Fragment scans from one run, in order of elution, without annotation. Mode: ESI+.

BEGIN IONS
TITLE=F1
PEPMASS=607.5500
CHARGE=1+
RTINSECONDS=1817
607.5511 100
298.2668 45
266.2022 26
551.2952 24
265.1902 23
267.2118 14
590.4898 12
268.1911 10
589.4310 9
322.2209 5
532.5256 5
247.1798 5
533.5106 4
248.1813 4
321.3278 4
342.2434 4
323.2396 3
249.1801 3
269.1805 2
495.2720 2
337.2238 2
515.3235 2
135.0177 2
151.0784 2
250.1967 2
279.2812 2
165.0982 2
137.1049 2
END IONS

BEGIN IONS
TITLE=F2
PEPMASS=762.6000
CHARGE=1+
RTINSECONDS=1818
744.5891 100
577.5486 67
184.0105 32
745.2585 4
185.0023 4
605.6516 2
563.5411 2
621.6304 2
185.9991 1
578.4489 1
608.5824 1
END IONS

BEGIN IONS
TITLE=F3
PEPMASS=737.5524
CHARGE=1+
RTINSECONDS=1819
184.0122 100
719.5918 59
263.1767 23
720.5994 22
184.9979 17
475.3354 14
552.5197 12
497.3607 12
639.5757 11
601.5841 11
681.5413 11
702.5092 9
661.6275 8
613.6475 7
729.1108 7
596.4820 6
303.2573 6
301.3548 6
455.3801 5
591.5590 5
365.3190 5
457.4395 4
625.5468 4
374.2436 4
186.0621 4
578.6298 4
245.1381 4
473.3210 4
END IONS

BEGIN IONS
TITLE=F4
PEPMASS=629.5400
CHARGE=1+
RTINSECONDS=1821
341.2734 100
342.2761 36
345.2481 21
343.2879 18
271.1966 9
289.1973 6
267.2172 5
611.4089 4
555.5207 3
573.4485 3
203.1306 2
163.0997 2
327.2458 2
270.1923 2
175.0864 2
269.1950 2
339.2802 2
395.3036 2
189.0962 2
173.0845 2
205.1242 2
201.0999 2
159.0673 2
177.1111 2
215.1469 2
187.0838 2
145.0371 1
261.1608 1
END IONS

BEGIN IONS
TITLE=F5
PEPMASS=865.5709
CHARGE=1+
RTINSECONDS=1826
680.5790 100
847.5934 49
848.5764 10
778.6520 9
679.6102 8
654.5880 7
819.6719 7
605.5664 6
184.0892 5
509.2834 5
806.6653 5
491.5172 5
695.4716 4
805.6564 4
829.6231 4
830.6219 4
571.4454 4
652.6819 4
581.2617 4
767.6677 3
570.4208 3
481.2786 3
505.3016 3
606.6754 3
821.6253 3
787.7385 3
777.9799 2
552.5097 2
END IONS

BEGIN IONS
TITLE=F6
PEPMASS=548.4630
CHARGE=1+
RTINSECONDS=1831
270.2228 100
530.4190 22
219.1146 21
492.3252 15
531.4447 15
305.1626 12
210.1189 9
211.0968 6
442.2551 5
227.1424 3
394.4163 3
443.2432 3
271.2072 2
244.2731 2
461.0942 2
532.1318 2
513.3064 2
228.1480 2
512.3698 2
493.3130 1
288.2592 1
366.3384 1
END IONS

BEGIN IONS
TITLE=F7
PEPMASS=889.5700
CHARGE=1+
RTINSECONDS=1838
629.5697 100
871.6578 46
505.2208 33
282.9597 33
872.4986 21
628.5976 20
607.5733 15
627.4805 14
283.9745 7
285.0416 6
606.6041 6
774.5852 6
704.5345 6
255.1840 6
845.4239 5
605.4160 5
604.5775 5
843.5002 4
791.5546 4
853.7324 4
854.6174 4
860.6924 4
342.3804 4
407.3082 4
833.6697 3
506.4191 3
345.2812 3
647.7249 3
END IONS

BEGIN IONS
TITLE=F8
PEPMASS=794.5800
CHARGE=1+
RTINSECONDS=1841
609.5894 100
184.0410 84
776.5968 68
607.6931 68
653.5844 49
523.5553 32
608.6023 29
777.5300 23
408.3788 21
549.5997 16
457.2745 16
459.2421 16
390.2714 14
521.5322 13
654.6700 12
528.3214 11
735.6351 11
387.3469 9
436.4265 8
495.5204 8
760.6554 8
606.6597 8
614.7695 7
613.7785 7
758.7283 6
184.9400 6
632.7455 6
759.5710 6
END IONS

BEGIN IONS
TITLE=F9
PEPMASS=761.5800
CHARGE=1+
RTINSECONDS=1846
183.9728 100
743.5629 22
607.5604 18
184.9750 17
576.5004 5
506.4142 4
507.3856 4
744.5250 2
606.5312 2
620.5283 2
523.3492 1
497.3721 1
475.2377 1
605.5477 1
END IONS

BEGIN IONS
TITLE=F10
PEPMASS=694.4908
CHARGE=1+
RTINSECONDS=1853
607.4020 100
183.9895 43
638.3781 34
676.5109 32
337.2339 16
514.5127 15
677.5976 10
582.2662 7
184.9105 6
532.5546 6
311.3440 5
319.3520 5
309.1981 4
666.4034 4
659.5715 4
634.4738 4
553.5759 4
658.4631 3
648.5386 3
185.9971 3
685.6776 3
301.3643 3
610.4774 3
637.4158 3
298.2798 3
608.3596 2
620.4814 2
524.2499 2
END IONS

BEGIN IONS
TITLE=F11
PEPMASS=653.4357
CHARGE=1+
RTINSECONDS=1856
635.4469 100
533.3278 68
597.3168 36
515.3206 33
517.3525 28
341.2552 25
369.2629 14
367.2520 12
259.0534 9
199.0459 7
365.1906 7
251.0901 7
625.3654 6
634.7099 6
342.3221 6
239.1490 6
201.1584 5
171.0349 5
229.0459 5
636.4174 5
383.3009 5
169.0825 5
276.9985 5
313.2179 4
295.2332 4
185.0243 4
267.2802 3
213.1170 3
END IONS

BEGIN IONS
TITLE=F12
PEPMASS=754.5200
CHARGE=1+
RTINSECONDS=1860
183.9950 100
184.9902 25
185.9808 11
613.5032 9
736.4570 8
695.4076 6
737.5585 4
392.2453 3
380.3925 2
719.5447 2
393.3500 2
645.6865 1
394.3702 1
698.4111 1
509.6030 1
469.2740 1
571.4402 1
390.1661 1
526.2842 1
END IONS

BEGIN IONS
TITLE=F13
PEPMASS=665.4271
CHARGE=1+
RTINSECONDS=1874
647.4297 100
609.3466 48
591.3854 11
443.2518 4
648.1082 4
553.3215 4
499.3148 3
610.0452 2
184.0283 1
END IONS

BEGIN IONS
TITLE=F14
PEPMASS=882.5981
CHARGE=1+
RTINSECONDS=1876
622.5408 100
864.6320 89
623.5197 28
795.5428 21
283.0262 21
621.5919 20
697.5630 15
823.6367 12
865.6193 10
601.5025 9
600.5051 9
683.6302 8
822.5870 8
627.6163 8
826.3702 7
669.5397 7
847.5444 7
558.6441 6
286.8604 6
578.0977 6
854.6353 6
183.9883 5
767.4461 5
626.2881 5
781.6544 5
796.6534 5
846.6597 4
662.5788 4
END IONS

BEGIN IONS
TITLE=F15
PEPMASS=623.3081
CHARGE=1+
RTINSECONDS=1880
567.3314 100
606.1974 76
267.2011 38
321.9676 18
511.2718 9
357.0697 3
249.2056 2
604.5500 2
183.9308 2
339.2791 2
313.2531 2
371.0519 1
END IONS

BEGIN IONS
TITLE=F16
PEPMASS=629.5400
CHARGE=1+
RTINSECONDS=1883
341.2784 100
342.2676 40
345.2507 24
343.2653 18
271.1756 9
289.2045 6
611.5293 5
267.2068 4
555.5101 4
573.4214 3
203.0936 3
327.3051 3
163.0792 3
175.0730 2
159.0388 2
339.2572 2
269.1813 2
270.1773 2
189.1178 2
201.1016 2
395.3391 2
612.3936 2
187.0808 2
610.8945 2
145.0452 2
173.1290 2
205.1481 2
261.1658 2
END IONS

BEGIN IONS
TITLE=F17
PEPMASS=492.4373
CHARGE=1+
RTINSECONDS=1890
492.4386 100
475.3086 10
270.2239 7
474.3418 4
436.2581 3
310.2050 1
271.2690 1
184.0741 1
286.2470 1
437.3439 1
435.2937 1
264.2292 1
END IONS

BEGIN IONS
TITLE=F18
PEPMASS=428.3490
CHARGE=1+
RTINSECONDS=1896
355.0757 100
299.0121 75
410.4166 17
242.9797 16
411.3453 13
354.0600 10
318.9171 8
340.9494 6
288.2948 5
428.3495 4
352.9720 4
372.2743 2
311.3600 2
371.3425 1
302.1922 1
351.8564 1
END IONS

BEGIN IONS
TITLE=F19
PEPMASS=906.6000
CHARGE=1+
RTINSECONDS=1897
888.6506 100
646.6168 73
906.6021 59
645.5360 15
283.1065 13
889.4818 13
877.5133 13
871.6864 12
818.5463 10
624.6011 10
850.4017 10
635.5281 9
301.0709 9
681.6979 8
628.5757 8
626.6488 8
808.6406 8
898.2679 7
721.9312 7
650.5405 7
771.6006 7
834.7773 7
765.6954 7
298.0693 6
819.6945 6
832.6313 6
768.9200 6
779.7611 5
END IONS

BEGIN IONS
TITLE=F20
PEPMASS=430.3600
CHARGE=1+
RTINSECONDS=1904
311.2526 100
357.1731 70
301.0959 48
356.3538 44
413.2209 43
412.3828 38
300.1365 37
320.8833 30
341.9901 24
318.8958 17
342.9688 10
374.3089 9
244.0599 8
340.9706 8
328.2580 7
245.1630 5
165.0811 5
402.3281 4
411.3947 4
312.1920 4
366.3648 4
243.2324 4
208.9761 4
394.4537 3
375.2876 3
171.1688 3
304.3095 3
384.3194 3
END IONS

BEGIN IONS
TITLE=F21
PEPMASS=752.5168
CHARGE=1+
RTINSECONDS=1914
184.0145 100
498.3297 12
392.3312 11
734.5223 9
497.3250 9
611.5250 5
361.2695 4
496.3583 4
184.9845 3
735.5988 3
364.2714 3
654.5546 2
693.5226 2
389.3713 1
481.4449 1
480.4894 1
479.3992 1
END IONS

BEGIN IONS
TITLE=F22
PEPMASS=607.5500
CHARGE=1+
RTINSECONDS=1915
551.3280 100
266.1992 19
265.1991 16
267.2081 13
495.2409 9
589.4499 7
268.2196 7
322.2628 4
533.5981 4
248.2266 4
532.5233 3
247.1808 3
321.3177 3
552.3113 3
323.2166 3
269.2376 2
249.1906 2
298.3294 2
279.2552 2
151.0899 2
590.4375 2
184.0308 2
250.2341 1
137.0381 1
165.1413 1
149.0797 1
135.0481 1
END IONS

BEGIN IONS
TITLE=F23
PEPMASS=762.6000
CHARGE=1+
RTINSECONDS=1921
577.5433 100
621.5514 54
744.6069 40
184.0055 32
603.6365 6
762.5895 5
185.0068 4
507.4081 4
605.6130 4
496.3259 3
508.4113 3
563.5630 2
622.2427 2
608.5542 2
506.4163 2
745.5473 2
578.6860 1
186.0073 1
END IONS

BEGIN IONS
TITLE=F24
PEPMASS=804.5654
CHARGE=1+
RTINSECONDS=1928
605.5717 100
619.6043 24
184.0252 24
786.6274 11
606.2156 3
785.7898 1
745.5075 1
770.6302 1
END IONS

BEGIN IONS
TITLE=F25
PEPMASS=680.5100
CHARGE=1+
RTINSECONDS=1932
184.0191 100
185.0135 30
186.0015 11
624.4064 4
500.5965 2
662.4774 1
469.2842 1
262.1956 1
END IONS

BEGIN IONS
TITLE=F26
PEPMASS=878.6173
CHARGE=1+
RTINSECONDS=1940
860.5897 100
183.9982 79
536.4734 28
554.5001 8
568.3798 5
579.5664 5
861.4626 4
577.6156 4
605.6937 4
578.5946 3
603.6265 3
693.6342 3
550.3774 3
679.7460 3
184.7953 2
716.6127 2
848.1703 2
518.4773 2
862.1899 1
843.6982 1
604.5524 1
695.5947 1
819.6729 1
793.3430 1
607.6260 1
844.7514 1
698.5952 1
END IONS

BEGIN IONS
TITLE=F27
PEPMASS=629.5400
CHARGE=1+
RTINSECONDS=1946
341.2816 100
342.2701 39
345.2516 27
343.2780 23
271.1917 10
289.2247 6
267.2142 6
611.4047 6
555.5266 5
327.2520 4
163.1373 3
573.4586 3
203.1316 3
201.1031 3
175.0877 3
189.0894 3
612.4155 3
270.1752 3
339.2597 3
269.1912 3
395.2965 2
173.0758 2
187.0885 2
159.0652 2
177.1817 2
346.1656 2
205.1747 2
145.0042 2
END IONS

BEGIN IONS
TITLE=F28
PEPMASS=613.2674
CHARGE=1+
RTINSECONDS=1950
596.1865 100
239.1732 43
339.9863 16
594.7766 2
327.2544 2
557.3229 1
221.2247 1
END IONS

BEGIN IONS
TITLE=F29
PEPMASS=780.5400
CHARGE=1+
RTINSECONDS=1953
547.3537 100
183.9769 92
548.3512 56
184.9515 22
529.3435 20
530.3387 11
185.9780 7
639.4808 5
762.5903 4
721.4586 1
763.4599 1
408.2942 1
END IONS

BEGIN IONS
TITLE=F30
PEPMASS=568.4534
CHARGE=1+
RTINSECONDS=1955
298.2835 100
568.4553 48
512.2838 18
297.1388 6
550.4363 5
299.2988 3
316.3060 3
511.2539 2
551.4003 1
368.3514 1
END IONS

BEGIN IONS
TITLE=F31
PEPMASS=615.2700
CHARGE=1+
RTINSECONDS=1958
598.2581 100
239.1713 29
597.6425 23
240.2791 11
241.2286 10
341.9823 9
341.0847 5
339.9405 4
555.3818 2
596.1780 1
END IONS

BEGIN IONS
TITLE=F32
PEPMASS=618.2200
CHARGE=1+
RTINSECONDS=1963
341.2665 100
600.5430 69
562.4798 55
599.4939 40
342.2282 40
601.3536 40
280.1404 26
561.4362 16
279.1599 15
558.4130 14
333.3590 13
582.4888 11
339.3487 10
543.6302 9
264.2505 9
583.4006 8
259.3152 7
277.2330 7
240.1327 7
308.1833 7
544.5051 7
327.3076 7
261.3158 6
265.2359 6
525.4755 5
335.2557 5
557.2517 5
343.2640 5
END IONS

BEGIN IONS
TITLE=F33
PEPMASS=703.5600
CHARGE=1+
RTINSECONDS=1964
184.0010 100
184.9965 25
685.5630 17
186.0031 9
644.4740 1
END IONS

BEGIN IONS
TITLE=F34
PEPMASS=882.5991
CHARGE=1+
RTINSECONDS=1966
882.5876 100
622.5029 44
864.7073 34
282.9319 16
795.5182 15
621.6554 10
623.5858 9
824.6432 5
287.0314 4
697.4016 4
601.5303 4
283.9607 4
683.7293 3
847.3157 3
184.1186 3
822.6494 3
836.8173 3
804.7606 3
720.5523 3
826.5733 3
865.6925 2
855.1686 2
600.6098 2
627.5429 2
796.4580 2
848.7754 2
605.5229 2
524.6232 2
END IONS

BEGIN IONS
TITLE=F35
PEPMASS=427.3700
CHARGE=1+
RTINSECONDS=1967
315.2175 100
185.0741 45
269.1474 43
297.1934 22
203.0562 16
287.1698 8
128.9917 5
409.3414 3
371.2157 3
341.1793 2
111.0255 1
END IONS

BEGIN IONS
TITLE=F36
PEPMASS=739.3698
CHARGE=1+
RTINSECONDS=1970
722.3122 100
184.0007 11
365.3080 6
603.5532 5
680.4720 4
722.9530 3
265.2140 3
347.2927 2
303.2084 2
475.3727 2
185.0096 1
598.5249 1
401.2778 1
457.2546 1
720.9194 1
419.2183 1
END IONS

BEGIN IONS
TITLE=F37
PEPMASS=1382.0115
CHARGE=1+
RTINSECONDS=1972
704.5139 100
678.5280 87
718.6127 14
692.5020 12
861.5751 5
1322.9752 5
887.6622 4
679.7127 1
763.7473 1
889.6750 1
693.1334 1
802.5248 1
END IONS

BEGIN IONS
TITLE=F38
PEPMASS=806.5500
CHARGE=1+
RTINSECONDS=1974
183.9934 100
607.5674 40
788.5595 24
184.9766 19
621.5681 17
606.6709 11
186.0536 6
605.5715 5
747.5162 4
665.6217 4
789.4863 3
619.6005 3
620.7385 3
535.4602 3
652.5012 2
719.5607 2
480.3317 2
701.6100 2
772.6695 1
626.6208 1
771.5015 1
496.3785 1
END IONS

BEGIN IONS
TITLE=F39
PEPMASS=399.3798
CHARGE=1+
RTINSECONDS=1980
381.3321 100
343.0862 74
299.1515 40
307.2564 34
111.0694 26
125.0825 19
325.3168 18
97.1089 17
139.0912 15
153.1562 12
309.3150 12
223.2155 11
181.1337 11
167.1092 10
93.0555 10
195.1914 10
255.2288 9
344.1112 9
209.2489 8
363.4207 8
237.2655 7
287.1852 7
353.2994 7
199.0444 6
259.2101 6
225.2321 6
273.1895 5
339.3568 5
END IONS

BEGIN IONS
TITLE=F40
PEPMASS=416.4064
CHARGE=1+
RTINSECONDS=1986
399.3495 100
119.0476 51
120.0406 30
296.0913 15
361.1369 13
398.2960 11
295.1625 7
126.9714 6
278.0896 5
205.1095 4
277.1226 3
133.0199 3
360.3040 3
283.3102 2
134.0554 2
252.1432 2
91.0779 2
248.1986 2
400.7490 2
128.0237 1
129.0923 1
280.2246 1
297.1491 1
165.0801 1
247.1280 1
351.1005 1
380.3543 1
328.9871 1
END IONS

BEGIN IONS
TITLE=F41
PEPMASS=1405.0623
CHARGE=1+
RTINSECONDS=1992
887.6140 100
704.5234 72
701.5616 62
718.6082 8
705.2867 4
715.6490 3
807.6746 2
683.7280 2
884.7373 2
888.6666 2
702.5518 2
913.6874 1
730.5165 1
END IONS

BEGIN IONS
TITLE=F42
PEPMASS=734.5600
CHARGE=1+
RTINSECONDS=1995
716.5759 100
184.0240 79
496.3354 20
549.5098 5
185.0227 5
185.9816 3
593.5745 2
717.6794 2
478.3110 2
678.4423 1
482.3460 1
675.5601 1
END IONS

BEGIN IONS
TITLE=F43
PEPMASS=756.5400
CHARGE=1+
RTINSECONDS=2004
183.9995 100
184.9904 28
185.9927 10
615.5185 4
697.5261 3
738.5518 3
255.2238 3
739.5728 1
469.3116 1
END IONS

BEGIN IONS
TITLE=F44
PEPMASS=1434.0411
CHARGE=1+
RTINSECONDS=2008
704.5056 100
730.5302 94
744.5400 14
718.5328 10
913.6654 6
887.7002 5
1375.1246 4
705.6459 2
914.5300 1
755.6063 1
679.6385 1
731.5720 1
815.7231 1
678.5686 1
789.7202 1
756.5435 1
END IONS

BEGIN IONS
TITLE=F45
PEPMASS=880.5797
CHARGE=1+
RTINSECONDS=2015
184.0019 100
556.5237 41
862.6448 12
718.6406 5
621.3769 5
695.5853 4
570.4181 4
681.6149 4
568.4019 4
793.5403 4
552.4236 3
184.8402 2
607.7645 2
579.4811 2
550.3896 2
863.6461 2
806.6704 2
852.8638 1
605.5638 1
821.5894 1
845.6343 1
339.2491 1
END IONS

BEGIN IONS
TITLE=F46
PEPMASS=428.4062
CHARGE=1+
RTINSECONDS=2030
428.4124 100
270.2394 58
185.1119 36
340.9926 6
410.2949 4
271.2586 4
244.2830 3
411.3593 2
318.9651 2
373.1801 2
269.1934 2
354.6986 2
355.3678 2
186.1768 2
311.2615 1
299.2270 1
309.3274 1
298.2796 1
316.2717 1
368.3593 1
288.2595 1
372.3777 1
128.9979 1
315.2823 1
END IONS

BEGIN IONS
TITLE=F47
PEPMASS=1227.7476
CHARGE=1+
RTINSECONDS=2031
1209.8319 100
1006.7974 40
844.6135 33
1024.7806 32
1065.7679 27
900.6354 20
520.5748 18
862.7508 18
1008.5986 17
741.6501 15
753.6414 15
1208.8618 12
1047.8356 11
899.6833 10
1192.7336 9
538.6734 9
749.4650 8
1164.7869 8
690.3516 7
1064.3335 7
990.8448 7
415.2043 7
818.4076 7
366.4029 6
784.5593 6
871.0024 6
986.3556 6
843.7928 6
END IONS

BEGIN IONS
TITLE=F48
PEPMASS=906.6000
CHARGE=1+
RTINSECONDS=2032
888.7485 100
646.5715 71
606.7197 19
897.6528 18
877.0209 15
647.4919 14
601.5784 12
862.8630 12
482.2562 11
889.7003 11
847.4463 10
607.5944 9
592.2299 8
626.5590 8
743.9445 7
594.7703 7
564.6097 7
648.5587 7
721.8787 7
846.2281 7
506.1912 6
833.4442 6
780.4539 6
692.4147 6
832.6386 6
369.2140 5
576.6979 5
280.9704 5
END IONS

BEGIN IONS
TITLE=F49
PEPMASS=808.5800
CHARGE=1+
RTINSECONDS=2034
184.0451 100
790.6138 83
482.3937 23
650.4764 12
667.5329 9
623.6125 8
649.5249 6
791.6253 6
184.9919 6
749.4924 5
537.5101 4
621.5552 3
628.6877 3
666.4634 3
654.6877 3
678.5522 3
535.5930 2
262.1125 2
646.7819 2
762.6387 2
549.6079 2
677.5377 2
651.5864 2
625.6748 1
506.4169 1
648.5063 1
609.5991 1
750.5989 1
END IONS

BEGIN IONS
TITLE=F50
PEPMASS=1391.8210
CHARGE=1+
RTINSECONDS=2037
1391.8368 100
787.2223 16
661.8041 14
913.7756 10
662.5408 8
1333.8171 6
1373.8481 6
END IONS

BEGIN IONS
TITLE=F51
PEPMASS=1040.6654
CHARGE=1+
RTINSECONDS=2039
1022.7142 100
536.5655 22
860.7324 10
554.6292 7
518.5763 6
878.6959 6
1023.9359 4
698.5921 4
768.7185 3
1013.3069 2
716.6270 2
1004.8336 2
264.3073 1
736.5056 1
947.3789 1
778.6071 1
441.5043 1
663.2654 1
938.7881 1
END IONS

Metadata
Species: Homo sapiens
Mass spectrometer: LTQ Orbitrap Velos
Preparation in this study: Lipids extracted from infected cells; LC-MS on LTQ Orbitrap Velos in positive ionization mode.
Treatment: mock infection
Time: 72 h post-infection
Dose: MOI 5
Strain: 2B4
Method: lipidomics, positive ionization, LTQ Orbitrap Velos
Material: cells
Title: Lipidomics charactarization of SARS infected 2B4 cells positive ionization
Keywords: proteomics
